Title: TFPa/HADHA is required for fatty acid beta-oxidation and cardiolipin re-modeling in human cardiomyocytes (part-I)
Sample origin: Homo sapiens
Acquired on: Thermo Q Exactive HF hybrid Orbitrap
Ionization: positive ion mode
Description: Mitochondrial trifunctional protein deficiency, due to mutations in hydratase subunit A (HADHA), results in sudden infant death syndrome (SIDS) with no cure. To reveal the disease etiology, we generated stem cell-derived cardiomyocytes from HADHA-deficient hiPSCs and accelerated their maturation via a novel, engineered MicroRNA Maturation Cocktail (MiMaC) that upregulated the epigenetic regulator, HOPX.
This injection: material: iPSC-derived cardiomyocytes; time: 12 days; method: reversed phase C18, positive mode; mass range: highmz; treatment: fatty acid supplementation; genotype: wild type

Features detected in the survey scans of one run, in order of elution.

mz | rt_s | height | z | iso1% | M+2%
1569.6230 | 310 | 2.8e4 | - | - | -
1254.8173 | 310 | 2.6e4 | 2 | 117 | -
1582.1417 | 311 | 2.2e5 | - | - | -
1581.1910 | 311 | 1.6e5 | - | - | -
1500.1336 | 311 | 1.4e5 | 1 | 85 | 51
1528.0542 | 311 | 1.1e5 | 1 | 116 | -
1539.0715 | 311 | 9.0e4 | - | - | -
1633.1089 | 311 | 8.5e4 | - | - | -
1592.1003 | 311 | 8.1e4 | - | - | -
1936.9034 | 311 | 7.0e4 | 1 | 76 | -
1600.5950 | 311 | 6.3e4 | - | - | -
1994.8602 | 311 | 5.8e4 | - | - | -
1642.0838 | 311 | 5.7e4 | - | - | -
1659.1128 | 311 | 5.0e4 | - | - | -
1586.0646 | 311 | 5.0e4 | - | - | -
1552.6104 | 311 | 4.8e4 | 1 | 81 | -
1688.0412 | 311 | 4.6e4 | - | - | -
1556.6172 | 311 | 4.4e4 | - | - | -
1531.6011 | 311 | 4.3e4 | 1 | 93 | -
1716.0173 | 311 | 4.3e4 | 1 | 106 | -
1709.0324 | 311 | 4.3e4 | 1 | 70 | -
1981.8878 | 311 | 4.0e4 | - | - | -
1645.5832 | 311 | 3.8e4 | - | - | -
1545.6271 | 311 | 3.8e4 | - | - | -
1207.8157 | 311 | 3.5e4 | 2 | 115 | -
1243.3168 | 311 | 3.4e4 | - | - | -
1666.5691 | 311 | 3.4e4 | - | - | -
1732.0417 | 311 | 3.3e4 | - | - | -
1743.0297 | 311 | 3.3e4 | - | - | -
1919.9161 | 311 | 3.1e4 | 1 | 102 | -
1680.5627 | 311 | 2.7e4 | - | - | -
1220.3286 | 311 | 5.6e4 | 2 | 79 | -
1967.8898 | 311 | 5.3e4 | - | - | -
1932.9029 | 311 | 4.6e4 | - | - | -
1996.8806 | 311 | 4.2e4 | - | - | -
1686.0329 | 311 | 3.5e4 | - | - | -
1554.0818 | 311 | 9.3e4 | - | - | -
1599.1253 | 311 | 6.8e4 | - | - | -
1549.1379 | 312 | 1.3e5 | 1 | 128 | -
1219.3232 | 312 | 4.2e4 | - | - | -
1546.1383 | 312 | 3.9e4 | - | - | -
1968.8942 | 312 | 3.7e4 | - | - | -
1639.6050 | 312 | 2.9e4 | 1 | 137 | -
1685.5634 | 312 | 2.8e4 | - | - | -
1658.1401 | 312 | 9.8e4 | - | - | -
1617.1152 | 312 | 7.0e4 | - | - | -
1305.7775 | 312 | 5.0e4 | - | - | -
1493.1039 | 312 | 4.2e4 | - | - | -
1602.5976 | 312 | 3.9e4 | - | - | -
1689.1077 | 312 | 3.8e4 | - | - | -
1628.5984 | 312 | 3.7e4 | 1 | 108 | -
1993.8915 | 312 | 3.7e4 | - | - | -
1710.0611 | 312 | 3.1e4 | - | - | -
1658.5933 | 312 | 3.1e4 | - | - | -
1970.9024 | 312 | 2.9e4 | - | - | -
1221.3374 | 312 | 2.5e4 | - | - | -
1702.1325 | 312 | 1.2e5 | - | - | -
1626.0889 | 312 | 1.1e5 | - | - | -
1355.8216 | 312 | 5.7e4 | 1 | 83 | 42
1244.8130 | 312 | 5.5e4 | - | - | -
1264.8249 | 312 | 5.0e4 | - | - | -
1673.5744 | 312 | 4.5e4 | 1 | 92 | 94
1712.1050 | 312 | 4.3e4 | - | - | -
1734.0873 | 312 | 4.2e4 | - | - | -
1291.3131 | 312 | 4.1e4 | - | - | -
1663.6019 | 312 | 4.0e4 | - | - | -
1671.1071 | 312 | 4.0e4 | - | - | -
1721.0445 | 312 | 3.9e4 | 1 | 78 | -
1655.5909 | 312 | 3.8e4 | - | - | -
1661.5811 | 312 | 3.7e4 | - | - | -
1246.3454 | 312 | 3.5e4 | - | - | -
1216.3285 | 312 | 3.3e4 | 2 | 114 | -
1634.5987 | 312 | 3.2e4 | - | - | -
1684.5956 | 312 | 2.9e4 | - | - | -
1304.3198 | 312 | 2.7e4 | - | - | -
1275.8221 | 312 | 2.7e4 | - | - | -
1262.3184 | 312 | 2.7e4 | - | - | -
1246.8443 | 312 | 2.6e4 | - | - | -
1213.8229 | 312 | 2.5e4 | - | - | -
1697.5793 | 312 | 2.5e4 | 2 | 292 | -
1218.3229 | 312 | 2.5e4 | - | - | -
1747.0871 | 312 | 7.1e4 | 1 | 104 | 86
1699.0701 | 312 | 5.9e4 | 1 | 105 | -
1651.6118 | 312 | 3.8e4 | 1 | 96 | -
1709.0817 | 312 | 3.8e4 | - | - | -
1232.8386 | 312 | 3.5e4 | 1 | 103 | -
1711.5801 | 312 | 3.0e4 | - | - | -
1283.7982 | 313 | 2.3e5 | 1 | 70 | 33
1703.1365 | 313 | 2.1e5 | 1 | 86 | -
1679.1473 | 313 | 1.7e5 | 1 | 86 | 67
1705.1603 | 313 | 1.7e5 | 1 | 74 | 39
1654.1189 | 313 | 1.5e5 | 1 | 76 | 60
1514.1733 | 313 | 1.5e5 | - | - | -
1657.1604 | 313 | 1.4e5 | - | - | -
1632.1279 | 313 | 1.3e5 | - | - | -
1701.1208 | 313 | 1.3e5 | - | - | -
1677.1123 | 313 | 1.3e5 | 1 | 69 | -
1725.1072 | 313 | 1.1e5 | 1 | 96 | -
1540.1781 | 313 | 1.1e5 | - | - | -
1583.1421 | 313 | 1.1e5 | - | - | -
1243.8068 | 313 | 7.7e4 | - | - | -
1683.1659 | 313 | 7.6e4 | 1 | 81 | -
1751.1293 | 313 | 7.3e4 | 1 | 96 | 80
1800.1379 | 313 | 6.8e4 | 1 | 81 | -
1659.1448 | 313 | 6.6e4 | - | - | -
1634.1270 | 313 | 5.7e4 | - | - | -
1667.1066 | 313 | 5.0e4 | - | - | -
1695.1248 | 313 | 5.0e4 | 1 | 110 | -
1306.7803 | 313 | 4.8e4 | - | - | -
1848.1319 | 313 | 4.6e4 | - | - | -
1733.0621 | 313 | 4.6e4 | - | - | -
1672.1076 | 313 | 4.5e4 | - | - | -
1769.0673 | 313 | 4.4e4 | 1 | 99 | 85
1717.1077 | 313 | 4.2e4 | - | - | -
1822.1052 | 313 | 3.9e4 | 1 | 84 | -
1664.5924 | 313 | 3.5e4 | - | - | -
1686.5892 | 313 | 3.4e4 | 2 | 139 | -
1759.0783 | 313 | 3.2e4 | - | - | -
1671.5825 | 313 | 3.0e4 | - | - | -
1773.1093 | 313 | 7.6e4 | 1 | 63 | 65
1826.1534 | 313 | 7.4e4 | 1 | 114 | 60
1693.1199 | 313 | 5.0e4 | - | - | -
1806.1801 | 313 | 4.5e4 | - | - | -
1743.1262 | 313 | 4.4e4 | 1 | 103 | -
1870.1153 | 313 | 3.9e4 | - | - | -
1644.6035 | 313 | 3.2e4 | - | - | -
1668.5975 | 313 | 3.1e4 | - | - | -
1677.6028 | 313 | 3.0e4 | 2 | 298 | -
1830.1853 | 313 | 2.9e4 | 1 | 101 | -
1609.1471 | 313 | 4.1e4 | - | - | -
1668.1815 | 314 | 1.9e5 | 1 | 95 | 61
1489.0781 | 314 | 1.5e5 | - | - | -
1584.1503 | 314 | 1.4e5 | - | - | -
1587.1877 | 314 | 1.4e5 | - | - | -
1489.1652 | 314 | 1.4e5 | 1 | 106 | -
1593.1382 | 314 | 7.6e4 | - | - | -
1571.6304 | 314 | 7.1e4 | - | - | -
1778.1555 | 314 | 6.8e4 | 1 | 124 | -
1684.0630 | 314 | 6.0e4 | - | - | -
1503.1923 | 314 | 2.5e5 | 1 | 69 | -
1530.0798 | 314 | 2.3e5 | 1 | 95 | -
1562.0729 | 314 | 2.2e5 | - | - | -
1661.0961 | 314 | 1.8e5 | 1 | 108 | 61
1646.2012 | 314 | 1.6e5 | 1 | 79 | -
1512.0411 | 314 | 1.4e5 | 1 | 125 | -
1485.5656 | 314 | 1.3e5 | - | - | -
1504.0805 | 314 | 9.7e4 | - | - | -
1617.1143 | 314 | 9.1e4 | - | - | -
1571.1565 | 314 | 7.9e4 | - | - | -
1521.6453 | 314 | 7.0e4 | - | - | -
1628.1965 | 314 | 6.6e4 | 1 | 116 | 106
1567.5878 | 314 | 6.0e4 | - | - | -
1839.3704 | 315 | 1.9e5 | 2 | 139 | -
1517.6116 | 315 | 1.5e5 | - | - | -
1442.0957 | 315 | 1.4e5 | 1 | 95 | -
1843.2831 | 315 | 1.4e5 | 2 | 112 | -
1880.3723 | 315 | 1.4e5 | - | - | -
1855.8271 | 315 | 1.2e5 | - | - | -
1871.3934 | 315 | 1.0e5 | - | - | -
1856.3388 | 315 | 9.9e4 | - | - | -
1875.8284 | 315 | 1.2e5 | 2 | 155 | -
1828.3864 | 315 | 1.2e5 | - | - | -
1825.3401 | 316 | 1.8e5 | - | - | -
1824.8325 | 316 | 1.7e5 | - | - | -
1513.5665 | 316 | 1.7e5 | - | - | -
1486.9945 | 316 | 1.6e5 | - | - | -
1867.8456 | 316 | 1.1e5 | 2 | 149 | -
1866.3377 | 316 | 1.0e5 | - | - | -
1399.0298 | 316 | 9.3e4 | - | - | -
1525.0766 | 316 | 9.0e4 | - | - | -
1645.1829 | 316 | 8.4e4 | - | - | -
1610.1565 | 316 | 7.1e4 | - | - | -
1864.3359 | 316 | 1.8e5 | - | - | -
1846.3191 | 316 | 1.7e5 | 1 | 162 | -
1875.3212 | 316 | 1.5e5 | 1 | 128 | -
1460.5446 | 316 | 1.5e5 | - | - | -
1582.1151 | 318 | 1.1e5 | 1 | 94 | -
1482.5880 | 318 | 1.1e5 | 2 | 287 | -
1868.3449 | 319 | 2.4e5 | 1 | 113 | -
1844.3457 | 319 | 2.4e5 | - | - | -
1874.3629 | 319 | 2.5e5 | - | - | -
1597.1099 | 319 | 1.9e5 | - | - | -
1498.5931 | 320 | 2.5e5 | - | - | -
1500.6131 | 320 | 1.9e5 | - | - | -
1880.3666 | 320 | 8.6e4 | 2 | 299 | -
1859.3661 | 321 | 1.8e5 | 2 | 119 | -
1909.8921 | 321 | 2.4e5 | - | - | -
1567.6415 | 326 | 1.3e5 | - | - | -
1546.6182 | 326 | 1.9e5 | - | - | -
1570.6650 | 328 | 2.5e5 | - | - | -
1951.9239 | 328 | 2.1e5 | 2 | 150 | -
1572.6376 | 328 | 2.1e5 | - | - | -
1968.9180 | 328 | 2.1e5 | - | - | -
1643.1815 | 328 | 1.9e5 | 1 | 76 | -
1586.6358 | 328 | 1.8e5 | 2 | 300 | -
1493.0861 | 328 | 1.6e5 | - | - | -
1979.4310 | 328 | 1.5e5 | - | - | -
1650.1563 | 328 | 1.5e5 | - | - | -
1569.6543 | 328 | 1.4e5 | - | - | -
1960.9028 | 328 | 1.4e5 | 2 | 152 | -
